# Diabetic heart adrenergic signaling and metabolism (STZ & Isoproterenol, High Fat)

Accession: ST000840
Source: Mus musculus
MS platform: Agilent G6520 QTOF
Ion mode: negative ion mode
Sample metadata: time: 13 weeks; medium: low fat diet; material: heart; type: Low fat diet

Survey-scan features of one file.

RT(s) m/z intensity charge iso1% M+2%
154 519.090 8.1e2 - - -
154 593.345 8.1e2 - - -
155 263.031 1.5e3 - - -
155 222.086 1.2e3 - - -
155 136.883 1.0e3 - - -
155 227.057 9.9e2 - - -
155 116.954 9.7e2 - - -
155 672.516 9.7e2 - - -
156 850.470 2.0e3 - - -
156 154.938 1.5e3 - - -
158 498.911 2.0e3 - - -
158 856.500 1.4e3 - - -
158 834.487 1.0e3 - - -
158 866.454 8.4e2 - - -
159 819.580 1.2e3 - - -
159 808.477 9.1e2 - - -
160 851.473 1.1e3 - - -
160 538.271 9.3e2 - - -
160 168.971 8.9e2 - - -
161 848.470 3.5e3 1 59 -
161 580.327 2.0e3 1 46 -
161 255.078 1.2e3 - - -
161 322.982 1.1e3 - - -
162 826.460 1.9e3 1 38 -
162 836.482 1.8e3 1 49 -
162 852.476 1.6e3 1 53 -
162 116.956 1.1e3 - - -
162 874.502 1.0e3 1 45 -
163 794.522 1.5e3 - - -
163 514.275 1.4e3 1 48 -
163 255.075 1.3e3 - - -
163 870.492 1.1e3 - - -
163 159.092 9.3e2 - - -
163 886.476 8.3e2 - - -
164 301.006 2.4e3 - - -
164 810.466 2.2e3 1 51 -
164 248.960 1.1e3 - - -
164 855.492 9.2e2 - - -
165 112.043 3.1e3 - - -
165 322.977 1.1e3 - - -
